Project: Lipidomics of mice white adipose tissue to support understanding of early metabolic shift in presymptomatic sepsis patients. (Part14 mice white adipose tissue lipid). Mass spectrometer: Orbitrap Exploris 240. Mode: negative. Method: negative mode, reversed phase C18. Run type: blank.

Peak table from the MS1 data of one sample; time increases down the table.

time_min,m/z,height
0.12,722.733,2.8e4
0.13,670.782,2.3e4
0.14,606.808,2.6e4
0.14,281.950,2.3e4
0.16,590.834,3.0e4
0.17,612.767,2.7e4
0.17,726.124,2.3e4
0.18,842.732,2.5e4
0.18,453.858,2.5e4
0.18,230.843,2.4e4
0.19,275.906,2.9e4
0.21,463.853,3.4e4
0.21,778.748,2.9e4
0.21,660.001,2.4e4
0.23,278.908,2.8e4
0.24,703.746,2.9e4
0.26,873.162,3.2e4
0.26,284.950,2.7e4
0.26,466.817,2.6e4
0.26,966.196,2.4e4
0.28,1025.164,2.7e4
0.29,315.965,2.7e4
0.29,522.847,2.4e4
0.30,965.196,2.4e4
0.31,581.140,2.8e4
0.31,622.789,2.3e4
0.32,342.051,3.7e4
0.32,749.744,2.5e4
0.32,520.832,2.4e4
0.33,336.859,3.0e4
0.33,690.777,2.5e4
0.36,355.028,2.8e4
0.36,524.788,2.8e4
0.36,318.761,2.3e4
0.38,873.160,3.2e4
0.38,784.766,3.1e4
0.38,297.827,2.5e4
0.40,405.864,2.3e4
0.42,966.199,2.7e4
0.42,241.883,2.4e4
0.44,381.859,2.5e4
0.45,216.781,2.8e4
0.47,818.066,2.6e4
0.47,1028.253,2.6e4
0.47,210.943,2.5e4
0.47,521.846,2.4e4
0.48,451.862,3.6e4
0.48,330.877,2.3e4
0.50,440.829,2.8e4
0.51,965.196,2.9e4
0.52,349.944,4.6e4
0.52,660.000,3.4e4
0.52,680.756,2.7e4
0.53,222.842,5.8e4
0.53,361.889,5.3e4
0.53,267.847,3.7e4
0.53,412.852,3.1e4
0.54,596.122,2.9e4
0.54,507.798,2.7e4
0.54,457.879,2.5e4
0.55,287.002,4.5e4
0.57,507.876,6.0e4
0.57,265.951,5.6e4
0.57,605.887,5.3e4
0.57,503.881,5.3e4
0.57,990.804,5.2e4
0.57,844.802,5.1e4
0.57,308.916,4.9e4
0.57,240.929,4.5e4
0.57,401.925,4.4e4
0.57,435.894,4.0e4
0.57,299.919,3.8e4
0.57,673.832,3.3e4
0.57,396.891,3.2e4
0.57,376.904,3.2e4
0.57,704.811,3.2e4
0.57,667.857,3.1e4
0.57,792.793,2.9e4
0.57,575.862,2.9e4
0.57,657.158,2.3e4
0.58,708.827,5.7e4
0.58,672.859,5.6e4
0.58,916.802,5.4e4
0.58,201.849,5.2e4
0.58,402.885,5.2e4
0.58,702.878,5.1e4
0.58,430.928,4.7e4
0.58,498.916,4.6e4
0.58,468.896,4.4e4
0.58,469.913,4.0e4
0.58,696.862,4.0e4
0.58,860.785,3.9e4
0.58,390.892,3.9e4
0.58,740.846,3.9e4
0.58,462.878,3.9e4
0.58,643.850,3.7e4
0.58,458.879,3.4e4
0.58,928.772,3.4e4
0.58,605.844,3.2e4
0.58,934.788,3.2e4
0.58,574.849,3.0e4
0.58,634.822,2.8e4
0.58,393.171,2.8e4
0.58,642.836,2.5e4
0.59,322.904,5.4e4
0.59,439.888,5.2e4
0.59,848.813,5.1e4
0.59,258.916,4.6e4
0.59,302.985,3.0e4
0.59,205.050,2.9e4
0.59,563.834,2.9e4
0.59,796.798,2.8e4
0.59,569.847,2.5e4
0.60,530.866,5.8e4
0.60,312.982,5.1e4
0.60,254.917,4.7e4
0.60,560.885,3.3e4
0.60,527.847,2.9e4
0.61,358.986,5.5e4
0.61,261.914,5.5e4
0.61,248.981,4.9e4
0.61,492.899,4.8e4
0.61,660.824,4.5e4
0.61,592.837,4.1e4
0.61,728.812,3.7e4
0.61,628.873,3.5e4
0.61,387.860,3.3e4
0.61,257.139,3.2e4
0.61,247.984,3.2e4
0.61,319.873,3.1e4
0.61,384.875,3.1e4
0.61,595.835,2.6e4
0.62,774.808,5.4e4
0.62,459.859,5.0e4
0.62,566.835,3.6e4
0.62,622.857,3.2e4
0.62,301.914,3.1e4
0.62,842.796,2.9e4
0.62,303.912,2.5e4
0.62,328.904,2.5e4
0.63,424.911,4.6e4
0.63,212.882,4.4e4
0.63,316.887,4.3e4
0.63,415.954,3.0e4
0.63,722.795,2.8e4
0.63,272.959,2.7e4
0.63,514.833,2.7e4
0.63,331.906,2.7e4
0.63,224.803,2.6e4
0.63,690.844,2.6e4
0.64,385.961,5.9e4
0.64,299.026,5.7e4
0.64,210.884,5.5e4
0.64,405.925,5.2e4
0.64,331.924,4.8e4
0.64,339.955,3.9e4
0.64,427.858,3.1e4
0.64,327.921,3.0e4
0.64,657.805,2.7e4
0.64,656.807,2.6e4
0.64,625.804,2.5e4
0.64,582.820,2.4e4
0.65,291.903,5.7e4
0.65,377.929,5.1e4
0.65,589.818,3.9e4
0.65,283.007,3.1e4
0.65,301.006,2.9e4
0.65,1027.163,2.8e4
0.65,716.777,2.6e4
0.65,638.759,2.5e4
0.65,874.160,2.4e4
0.65,318.937,2.3e4
0.66,433.006,3.5e4
0.66,644.791,2.9e4
0.66,498.848,2.8e4
0.66,451.930,2.8e4
0.66,453.842,2.7e4
0.68,290.934,4.1e4
0.68,598.008,3.5e4
0.69,1025.159,2.6e4
0.69,508.799,2.4e4
0.69,800.142,2.3e4
0.70,313.856,4.4e4
0.70,489.973,4.1e4
0.70,390.873,3.8e4
0.70,481.942,2.6e4
0.71,479.944,5.9e4
0.71,373.045,5.0e4
0.71,283.191,4.0e4
0.71,507.025,3.8e4
0.71,441.920,3.8e4
0.71,227.129,3.4e4
0.72,279.895,4.6e4
0.72,439.922,4.5e4
0.72,285.207,2.6e4
0.73,521.830,3.3e4
0.73,784.763,2.8e4
0.73,718.778,2.7e4
0.74,248.849,4.7e4
0.74,371.041,4.2e4
